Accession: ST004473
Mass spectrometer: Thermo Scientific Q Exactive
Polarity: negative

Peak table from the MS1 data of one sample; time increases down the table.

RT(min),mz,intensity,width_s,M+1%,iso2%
7.82,118.952,3.9e4,73,-,-
7.84,140.964,1.3e5,10,-,-
7.84,313.098,7.7e4,12,-,-
7.86,352.863,3.9e4,44,-,-
7.89,180.926,1.5e5,51,-,-
7.89,279.233,1.5e5,44,19,-
7.89,359.152,8.8e4,12,25,-
7.89,211.134,5.8e4,10,-,-
7.89,182.923,5.3e4,51,-,-
7.91,196.994,9.8e4,68,-,-
7.91,307.113,8.9e4,10,-,-
7.94,205.098,3.1e5,9,9,-
7.94,235.073,8.0e4,12,-,-
7.99,281.108,7.0e4,16,-,-
7.99,182.989,3.7e4,100,-,-
8.01,163.082,5.3e4,20,-,-
8.01,210.041,4.9e4,15,-,-
8.01,310.935,4.7e4,35,-,-
8.01,173.957,3.9e4,61,-,-
8.08,246.898,1.1e5,48,-,-
8.08,145.971,3.9e4,64,-,-
8.11,222.937,8.3e4,73,-,-
8.11,100.986,4.7e4,74,-,-
8.13,286.891,6.7e4,48,-,-
8.13,101.981,6.1e4,63,-,-
8.13,144.975,3.9e4,32,-,-
8.16,262.929,5.0e4,48,-,-
8.18,140.963,1.4e5,22,-,-
8.18,145.051,6.5e4,33,-,-
8.21,176.984,1.1e5,23,-,-
8.21,142.996,5.6e4,84,-,-
8.23,218.006,1.1e5,35,-,-
8.23,259.113,8.7e4,14,-,-
8.25,94.005,1.0e5,121,-,-
8.25,132.046,5.0e4,16,-,-
8.25,136.863,3.9e4,33,-,-
8.25,151.026,3.7e4,13,-,-
8.28,127.001,1.8e5,105,-,-
8.28,194.046,1.4e5,13,-,-
8.30,88.040,4.2e5,13,-,-
8.30,322.077,2.9e5,10,-,-
8.30,303.081,2.6e5,9,10,-
8.30,276.062,2.4e5,10,-,-
8.30,240.085,2.3e5,10,10,-
8.30,219.101,1.7e5,10,-,-
8.30,141.070,1.7e5,19,-,-
8.30,322.089,1.5e5,14,-,-
8.30,244.100,1.1e5,10,-,-
8.30,183.005,1.0e5,97,-,-
8.30,459.196,1.0e5,7,-,-
8.30,298.044,9.2e4,13,-,-
8.30,445.200,8.7e4,6,-,-
8.30,278.059,7.4e4,9,-,-
8.30,250.145,7.0e4,118,-,-
8.30,382.110,6.8e4,12,-,-
8.30,234.981,6.8e4,124,-,-
8.30,318.029,6.8e4,9,-,-
8.30,364.124,6.4e4,12,-,-
8.30,153.103,5.5e4,9,-,-
8.30,344.071,5.3e4,12,-,-
8.30,262.067,4.7e4,13,-,-
8.30,368.032,4.0e4,13,-,-
8.32,321.081,6.5e4,10,-,-
8.32,320.026,6.2e4,12,-,-
8.32,346.050,5.3e4,12,-,-
8.32,302.060,4.6e4,12,-,-
8.35,144.103,4.3e5,16,8,-
8.35,218.007,1.2e5,7,23,-
8.37,181.073,1.6e5,9,-,-
8.40,336.136,7.8e4,16,20,-
8.45,123.989,8.3e4,70,-,-
8.45,305.018,4.5e4,10,-,-
8.47,151.061,6.6e4,39,-,-
8.49,188.939,1.1e5,20,-,-
8.49,270.943,1.1e5,52,-,-
8.49,139.015,7.9e4,14,-,-
8.49,294.904,5.8e4,20,-,-
8.49,256.996,5.6e4,32,-,-
8.49,280.957,4.3e4,39,-,-
8.49,334.897,4.2e4,16,-,-
8.49,268.925,3.8e4,19,-,-
8.49,240.964,3.8e4,23,-,-
8.52,228.932,1.6e5,52,-,-
8.52,143.991,1.1e5,42,-,-
8.52,204.913,3.8e4,55,-,-
8.54,152.996,3.2e5,12,-,-
8.54,162.960,2.1e5,57,-,-
8.54,286.974,5.8e4,49,-,-
8.54,207.945,3.7e4,54,-,-
8.57,204.971,2.3e5,54,-,-
8.57,141.071,1.4e5,13,-,-
8.57,246.981,1.1e5,51,-,-
8.57,90.971,7.9e4,44,-,-
8.57,176.984,7.7e4,85,-,-
8.59,140.964,1.6e5,9,-,-
8.61,331.029,5.9e4,7,-,-
8.61,158.989,4.5e4,98,-,-
8.64,156.991,4.2e5,86,-,-
8.64,225.065,3.7e5,7,-,-
8.64,105.989,3.5e5,98,-,-
8.64,307.068,1.4e5,16,-,-
8.64,160.062,9.4e4,17,-,-
8.64,283.023,4.5e4,20,-,-
8.64,213.015,4.2e4,26,-,-
8.66,141.070,1.7e5,20,-,-
8.66,218.094,8.8e4,75,-,-
8.66,379.045,6.4e4,13,-,-
8.66,263.038,5.9e4,11,-,-
8.66,390.295,5.1e4,113,-,-
8.66,121.072,3.7e4,117,-,-
8.69,142.066,3.0e5,14,-,-
8.69,227.202,2.4e5,186,-,-
8.69,130.051,1.9e5,20,-,-
8.69,204.080,1.4e5,13,-,-
8.69,429.154,1.2e5,10,-,-
8.69,412.126,1.0e5,14,-,-
8.69,262.049,1.0e5,20,-,-
8.69,288.060,8.7e4,13,-,-
8.69,232.069,8.6e4,26,-,-
8.69,159.093,7.6e4,14,-,-
8.69,278.001,7.0e4,13,-,-
8.69,114.936,7.0e4,14,-,-
8.69,299.071,6.7e4,13,-,-
8.69,407.173,5.7e4,8,-,-
8.69,98.949,5.7e4,33,-,-
8.69,160.936,5.4e4,10,-,-
8.69,186.056,5.3e4,11,-,-
8.69,369.165,5.0e4,8,-,-
8.69,472.147,4.8e4,13,-,-
8.69,262.023,4.5e4,17,-,-
8.69,487.113,4.4e4,7,-,-
8.69,448.102,3.7e4,8,-,-
8.71,260.060,4.3e5,14,10,-
8.71,329.151,3.7e5,11,18,-
8.71,390.144,3.5e5,10,19,-
8.71,119.050,3.4e5,7,-,-
8.71,118.066,3.3e5,15,10,-
8.71,125.900,3.0e5,23,-,-
8.71,261.041,2.0e5,14,-,-
8.71,253.033,1.3e5,24,-,-
8.71,146.061,1.2e5,17,-,-
8.71,95.025,1.1e5,189,-,-
8.71,127.897,1.1e5,18,-,-
8.71,550.149,9.6e4,10,-,-
8.71,205.068,9.0e4,17,-,-
8.71,385.071,8.8e4,11,-,-
8.71,200.048,7.9e4,10,-,-
8.71,166.014,7.8e4,35,-,-
8.71,130.066,7.2e4,14,-,-
8.71,186.104,6.7e4,154,-,-
8.71,484.102,5.9e4,8,-,-
8.71,344.027,5.5e4,18,-,-
8.71,99.926,5.1e4,17,-,-
8.71,226.068,4.9e4,11,-,-
8.71,123.056,4.5e4,37,-,-
8.71,367.089,4.2e4,10,-,-
8.71,169.123,3.8e4,72,-,-
8.71,250.982,3.8e4,11,-,-
8.73,249.049,3.2e5,21,-,-
8.73,222.030,2.8e5,21,14,32
8.73,136.863,1.4e5,21,-,-
8.73,306.084,1.1e5,20,-,-
8.73,280.013,1.1e5,20,-,-
8.73,391.125,9.7e4,15,-,-
8.73,145.051,9.1e4,24,-,-
8.73,338.037,8.2e4,13,-,-
8.73,433.136,6.7e4,14,-,-
8.73,147.947,5.8e4,21,-,-
8.73,577.205,5.5e4,7,-,-
8.73,97.029,4.3e4,118,-,-
8.73,427.119,4.3e4,8,-,-
8.73,149.061,3.7e4,36,-,-
8.75,73.029,4.2e5,6,-,-
8.75,322.061,2.7e5,17,18,-
8.75,248.054,2.2e5,20,-,-
8.75,102.020,2.1e5,6,-,-
8.75,368.162,2.1e5,11,-,-
8.75,72.009,1.6e5,17,-,-
8.75,140.963,1.5e5,14,-,-
8.75,130.061,1.3e5,117,-,-
8.75,213.186,8.1e4,121,-,-
8.75,205.087,6.8e4,14,-,-
8.75,155.071,6.3e4,51,-,-
8.75,157.077,5.6e4,17,-,-
8.75,449.084,5.4e4,10,-,-
8.75,385.109,5.2e4,15,-,-
8.75,88.997,4.7e4,40,-,-
8.75,117.035,4.4e4,17,-,-
8.75,162.056,4.3e4,47,-,-
8.78,134.865,3.2e5,23,-,-
8.78,342.029,3.0e5,15,16,-
8.78,146.046,2.4e5,10,-,-
8.78,457.097,9.5e4,11,-,-
8.78,328.078,9.2e4,21,-,-
8.78,302.107,8.1e4,17,-,-
8.78,238.040,8.0e4,23,-,-
8.78,158.939,6.8e4,17,-,-
8.78,538.193,6.1e4,11,-,-
8.78,282.008,5.9e4,15,-,-
8.78,341.032,5.0e4,18,-,-
